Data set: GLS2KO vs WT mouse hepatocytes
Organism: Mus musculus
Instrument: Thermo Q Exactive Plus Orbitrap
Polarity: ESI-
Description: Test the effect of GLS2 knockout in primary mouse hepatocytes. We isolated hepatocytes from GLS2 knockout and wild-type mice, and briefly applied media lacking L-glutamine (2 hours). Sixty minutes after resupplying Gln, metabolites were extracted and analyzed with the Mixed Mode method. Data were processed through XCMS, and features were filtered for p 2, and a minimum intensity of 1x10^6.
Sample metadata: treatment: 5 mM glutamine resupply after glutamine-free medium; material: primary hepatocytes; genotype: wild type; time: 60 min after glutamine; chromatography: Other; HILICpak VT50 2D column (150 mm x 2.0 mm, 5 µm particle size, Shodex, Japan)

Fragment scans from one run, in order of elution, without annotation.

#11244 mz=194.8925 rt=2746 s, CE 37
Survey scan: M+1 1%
strong (>30%): 126.9051
weak (<5%): 194.8924

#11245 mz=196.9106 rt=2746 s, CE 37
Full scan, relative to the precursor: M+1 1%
strong (>30%): 126.9050
medium (5-30%): 196.9114
weak (<5%): 152.9488 164.8921

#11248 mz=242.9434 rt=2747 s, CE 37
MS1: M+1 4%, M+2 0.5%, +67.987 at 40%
strong (>30%): 146.9616 174.9563
medium (5-30%): 105.9827 118.9663

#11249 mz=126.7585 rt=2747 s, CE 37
strong (>30%): 126.9052
weak (<5%): 127.0491

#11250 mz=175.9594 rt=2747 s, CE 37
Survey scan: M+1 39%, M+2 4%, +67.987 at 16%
strong (>30%): 53.7030 105.4081 110.0497 110.6542 127.7821 147.9650 150.0900

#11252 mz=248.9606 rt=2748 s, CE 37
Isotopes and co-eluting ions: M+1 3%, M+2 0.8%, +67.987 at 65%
strong (>30%): 71.6754 112.9857
medium (5-30%): 66.2143 71.6717 137.2548 181.9103 187.5998

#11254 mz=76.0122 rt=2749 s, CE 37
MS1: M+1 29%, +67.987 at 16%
strong (>30%): 72.1120 76.0123
medium (5-30%): 52.2765 66.9484 72.1156

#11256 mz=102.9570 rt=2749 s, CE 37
strong (>30%): 62.4540 69.1896 77.7012 78.5915

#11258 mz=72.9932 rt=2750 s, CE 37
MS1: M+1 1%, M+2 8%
strong (>30%): 69.4099

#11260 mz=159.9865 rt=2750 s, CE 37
strong (>30%): 61.9883
medium (5-30%): 60.1024 64.0278 84.7195 95.9428

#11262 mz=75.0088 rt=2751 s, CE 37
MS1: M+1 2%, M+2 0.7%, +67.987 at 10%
strong (>30%): 75.0088
medium (5-30%): 72.9931

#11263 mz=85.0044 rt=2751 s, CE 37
strong (>30%): 51.8379 52.5533 63.1638

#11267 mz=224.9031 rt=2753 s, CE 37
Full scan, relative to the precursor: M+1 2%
strong (>30%): 126.9052
weak (<5%): 71.8827 71.8863 224.9029

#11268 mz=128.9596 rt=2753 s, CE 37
strong (>30%): 50.3431 52.0161 52.6734 53.4717 54.1452 61.7696 65.4508 78.9550 86.2617 103.2093 109.3126 115.3552 126.0743

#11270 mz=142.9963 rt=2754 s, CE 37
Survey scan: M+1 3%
strong (>30%): 75.0088
medium (5-30%): 72.1266 81.3434 132.2213

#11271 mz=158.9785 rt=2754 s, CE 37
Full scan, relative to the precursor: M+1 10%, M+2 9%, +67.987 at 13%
strong (>30%): 102.9892 130.9838
medium (5-30%): 122.0887 138.1234

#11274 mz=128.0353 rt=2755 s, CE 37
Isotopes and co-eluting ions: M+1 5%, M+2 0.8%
strong (>30%): 128.0356
medium (5-30%): 99.0877 101.2100 108.9118 116.2156

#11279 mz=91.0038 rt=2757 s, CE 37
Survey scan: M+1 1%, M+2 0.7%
strong (>30%): 51.4476 53.3119

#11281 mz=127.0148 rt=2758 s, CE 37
strong (>30%): 126.9049

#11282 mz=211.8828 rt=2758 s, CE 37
strong (>30%): 126.9051
medium (5-30%): 52.0728 96.0050 211.8827

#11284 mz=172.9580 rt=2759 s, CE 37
strong (>30%): 75.0088 154.9475
weak (<5%): 74.9659 172.9587

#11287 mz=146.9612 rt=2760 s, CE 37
strong (>30%): 60.7405 75.8863 85.7302 117.3347 117.6462 126.9261

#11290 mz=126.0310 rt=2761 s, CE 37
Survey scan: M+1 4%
strong (>30%): 58.7306 60.4945 65.8757 73.3400 77.6875 82.5016 121.2563

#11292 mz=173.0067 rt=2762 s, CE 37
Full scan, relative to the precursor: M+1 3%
strong (>30%): 75.0087
medium (5-30%): 154.9475
weak (<5%): 71.9107 123.1631

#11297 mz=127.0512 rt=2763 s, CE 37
strong (>30%): 126.9050

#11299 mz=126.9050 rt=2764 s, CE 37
strong (>30%): 126.9051

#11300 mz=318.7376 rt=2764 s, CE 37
strong (>30%): 318.7384
medium (5-30%): 73.0041 126.9056
weak (<5%): 142.8723 160.9154 237.9944

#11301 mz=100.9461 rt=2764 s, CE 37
strong (>30%): 100.9463
medium (5-30%): 63.6706 91.4783

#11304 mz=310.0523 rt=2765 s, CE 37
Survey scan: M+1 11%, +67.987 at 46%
strong (>30%): 102.0561 224.9633 248.9495 277.1328

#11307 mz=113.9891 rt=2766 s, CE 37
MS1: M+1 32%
strong (>30%): 51.6125 56.8753 59.8079 73.5760

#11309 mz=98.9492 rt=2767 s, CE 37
strong (>30%): 98.9492
medium (5-30%): 71.7327
weak (<5%): 50.7156

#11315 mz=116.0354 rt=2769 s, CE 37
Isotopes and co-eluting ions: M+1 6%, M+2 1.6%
strong (>30%): 59.0142 69.2453 72.4175 80.3595

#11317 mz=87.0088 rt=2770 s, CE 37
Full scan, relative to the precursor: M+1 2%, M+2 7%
strong (>30%): 69.9040 74.1449

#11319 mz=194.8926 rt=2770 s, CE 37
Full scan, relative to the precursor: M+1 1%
strong (>30%): 126.9052
weak (<5%): 194.8930

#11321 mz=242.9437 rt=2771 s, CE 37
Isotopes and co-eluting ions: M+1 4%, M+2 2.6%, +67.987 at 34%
strong (>30%): 146.9615 174.9564
medium (5-30%): 53.0093 59.0276 61.9630 113.9428 118.9666 160.8009

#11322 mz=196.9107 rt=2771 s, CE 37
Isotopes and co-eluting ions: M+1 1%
strong (>30%): 126.9051
medium (5-30%): 196.9108
weak (<5%): 76.9366 80.0061

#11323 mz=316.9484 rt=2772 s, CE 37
strong (>30%): 112.9857 126.9052
medium (5-30%): 85.0439 92.0221 146.1427 150.0774 181.1908

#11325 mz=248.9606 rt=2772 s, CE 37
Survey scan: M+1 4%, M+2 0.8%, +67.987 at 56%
strong (>30%): 112.9860
medium (5-30%): 72.4036 125.6049 135.2693

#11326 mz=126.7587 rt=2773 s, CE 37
strong (>30%): 126.9052
weak (<5%): 127.0494

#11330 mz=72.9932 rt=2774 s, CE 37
strong (>30%): 50.6729 56.2010

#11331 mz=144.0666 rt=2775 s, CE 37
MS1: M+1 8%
strong (>30%): 64.2531 64.9270 72.4259 91.5552 128.4915

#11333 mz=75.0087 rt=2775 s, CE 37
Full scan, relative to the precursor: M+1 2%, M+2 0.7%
strong (>30%): 75.0089
medium (5-30%): 72.9933

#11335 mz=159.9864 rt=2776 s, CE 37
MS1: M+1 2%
strong (>30%): 61.9883
medium (5-30%): 71.0800 76.3194

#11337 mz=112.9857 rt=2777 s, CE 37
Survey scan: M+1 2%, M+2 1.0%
strong (>30%): 68.9959 81.8976

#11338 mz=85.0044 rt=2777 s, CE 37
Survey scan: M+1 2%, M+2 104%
strong (>30%): 64.4164 85.0046

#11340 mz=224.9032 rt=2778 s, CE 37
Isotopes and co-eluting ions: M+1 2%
strong (>30%): 126.9050
weak (<5%): 71.8832 224.9027

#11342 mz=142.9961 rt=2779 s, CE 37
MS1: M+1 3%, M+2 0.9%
strong (>30%): 75.0088
medium (5-30%): 52.1258 59.8245 72.1281 102.2351 104.8183 112.8431

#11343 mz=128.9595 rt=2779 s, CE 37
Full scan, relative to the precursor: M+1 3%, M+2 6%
strong (>30%): 56.8077 60.0757 61.3219 74.8913 103.0060

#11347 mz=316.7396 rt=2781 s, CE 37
strong (>30%): 316.7395
medium (5-30%): 112.9855 126.9054
weak (<5%): 294.9762

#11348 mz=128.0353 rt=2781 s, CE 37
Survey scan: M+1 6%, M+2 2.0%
strong (>30%): 128.0355
medium (5-30%): 64.3041 72.5462

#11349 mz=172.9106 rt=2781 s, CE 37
strong (>30%): 75.0088 154.9475
weak (<5%): 62.0070 83.1155

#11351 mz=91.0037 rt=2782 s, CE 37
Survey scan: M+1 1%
strong (>30%): 70.9773
medium (5-30%): 86.5901

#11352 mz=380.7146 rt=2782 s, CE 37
strong (>30%): 126.9051
medium (5-30%): 59.4462 380.7162
weak (<5%): 147.7408 218.7866

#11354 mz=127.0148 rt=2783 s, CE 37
strong (>30%): 126.9051

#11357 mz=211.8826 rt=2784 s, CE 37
strong (>30%): 71.0118 126.9052
medium (5-30%): 88.1248 169.8768

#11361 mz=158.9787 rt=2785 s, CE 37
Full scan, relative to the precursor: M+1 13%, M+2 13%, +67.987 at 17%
strong (>30%): 102.9888 130.9839
medium (5-30%): 72.9463 86.0815 149.1127

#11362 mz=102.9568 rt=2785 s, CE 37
strong (>30%): 68.1838 84.7542 93.6750 100.3474

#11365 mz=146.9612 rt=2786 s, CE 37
strong (>30%): 68.2602 72.4138 86.4403 93.9621 118.2792

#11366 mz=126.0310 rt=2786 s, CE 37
strong (>30%): 51.3055 67.9397 76.6685 85.5684 93.2639 114.7684 119.4393

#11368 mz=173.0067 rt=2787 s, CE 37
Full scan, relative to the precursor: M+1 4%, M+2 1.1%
strong (>30%): 75.0088 154.9477
weak (<5%): 59.6897 62.3916 63.2752 72.5425 73.2997 94.5783 95.4450 109.7066

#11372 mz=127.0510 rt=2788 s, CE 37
strong (>30%): 126.9051

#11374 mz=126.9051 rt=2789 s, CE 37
strong (>30%): 126.9050

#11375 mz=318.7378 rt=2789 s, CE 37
strong (>30%): 318.7383
medium (5-30%): 126.9052
weak (<5%): 50.2332 54.1516 57.5520 77.5884 108.1508 269.8286

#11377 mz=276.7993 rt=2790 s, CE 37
strong (>30%): 126.9050 276.7996
medium (5-30%): 71.4740
weak (<5%): 54.8122 57.5718 92.6872 94.1584 119.4292 149.5011 158.8085 208.7034

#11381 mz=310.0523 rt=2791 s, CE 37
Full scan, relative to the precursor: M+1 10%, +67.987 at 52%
strong (>30%): 102.0564 170.0437 174.0779 232.9360

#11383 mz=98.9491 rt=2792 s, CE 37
strong (>30%): 98.9492
medium (5-30%): 82.9543
weak (<5%): 95.0769 95.1082

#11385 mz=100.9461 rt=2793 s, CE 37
strong (>30%): 100.9461
medium (5-30%): 60.0361 62.2498

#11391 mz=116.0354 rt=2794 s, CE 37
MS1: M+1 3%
strong (>30%): 50.8095 51.1949 72.6657 113.2599 116.0355

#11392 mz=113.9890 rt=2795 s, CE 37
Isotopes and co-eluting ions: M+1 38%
strong (>30%): 67.5099 70.8448 72.1285 74.6935 88.6175 95.3661

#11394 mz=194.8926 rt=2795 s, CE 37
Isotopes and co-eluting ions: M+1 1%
strong (>30%): 126.9052
weak (<5%): 194.8931

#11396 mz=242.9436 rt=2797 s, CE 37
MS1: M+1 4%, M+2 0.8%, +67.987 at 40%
strong (>30%): 146.9617 174.9565
medium (5-30%): 118.9667 171.1074

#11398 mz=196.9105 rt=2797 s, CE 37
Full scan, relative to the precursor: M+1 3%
strong (>30%): 126.9053
medium (5-30%): 196.9107
weak (<5%): 73.9177 121.0155

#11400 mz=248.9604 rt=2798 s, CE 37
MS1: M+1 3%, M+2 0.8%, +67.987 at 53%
strong (>30%): 112.9858
medium (5-30%): 72.6770 73.5051 76.3750 90.8366

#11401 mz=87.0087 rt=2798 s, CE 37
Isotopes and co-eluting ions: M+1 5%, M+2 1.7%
strong (>30%): 63.2813 66.7018 68.7705 72.3995 72.4032

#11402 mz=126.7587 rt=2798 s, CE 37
strong (>30%): 126.9052
weak (<5%): 127.0514

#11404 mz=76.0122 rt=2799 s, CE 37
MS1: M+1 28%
strong (>30%): 76.0122
medium (5-30%): 62.8966

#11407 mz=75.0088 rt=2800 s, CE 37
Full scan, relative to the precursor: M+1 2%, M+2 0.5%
strong (>30%): 75.0088
medium (5-30%): 72.9931
weak (<5%): 72.1130

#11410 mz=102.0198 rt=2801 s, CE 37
strong (>30%): 59.4678 67.1338 72.7824

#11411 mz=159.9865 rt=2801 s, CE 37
strong (>30%): 61.9883
medium (5-30%): 64.0362 101.0874 109.0834

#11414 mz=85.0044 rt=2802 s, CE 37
strong (>30%): 85.0042

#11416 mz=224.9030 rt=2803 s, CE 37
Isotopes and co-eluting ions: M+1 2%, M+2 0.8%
strong (>30%): 126.9051
weak (<5%): 71.8829 224.9037

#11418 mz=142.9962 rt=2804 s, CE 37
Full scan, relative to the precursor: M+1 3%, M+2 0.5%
strong (>30%): 75.0088
medium (5-30%): 72.3605 81.8612 119.4113
weak (<5%): 97.1099

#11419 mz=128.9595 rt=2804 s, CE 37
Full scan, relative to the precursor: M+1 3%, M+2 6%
strong (>30%): 54.0370 68.7634 80.7809 89.3841 121.0039

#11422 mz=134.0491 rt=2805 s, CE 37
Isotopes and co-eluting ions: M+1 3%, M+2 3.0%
strong (>30%): 107.0363 134.0475
medium (5-30%): 72.2718
weak (<5%): 50.6462 60.7285 72.6311 73.6904 77.6350 92.0257

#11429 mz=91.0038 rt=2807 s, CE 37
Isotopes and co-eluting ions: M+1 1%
strong (>30%): 70.9784
medium (5-30%): 55.0635

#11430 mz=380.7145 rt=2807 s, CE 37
strong (>30%): 126.9052
medium (5-30%): 380.7152
weak (<5%): 254.8907 302.1267

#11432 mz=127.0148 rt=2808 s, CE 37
strong (>30%): 126.9052

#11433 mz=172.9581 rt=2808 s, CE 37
strong (>30%): 75.0089 154.9475
weak (<5%): 104.0610 172.9588

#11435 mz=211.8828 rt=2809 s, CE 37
strong (>30%): 126.9052
medium (5-30%): 66.6310 72.0178 75.2698 154.0963 180.3892 183.3029

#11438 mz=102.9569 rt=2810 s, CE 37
strong (>30%): 56.9664 58.1290 65.5700 68.6555 70.5005 87.3835 90.3860 95.8927

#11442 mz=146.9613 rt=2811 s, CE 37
strong (>30%): 55.0587 60.6200 84.0862 94.3199 126.5514
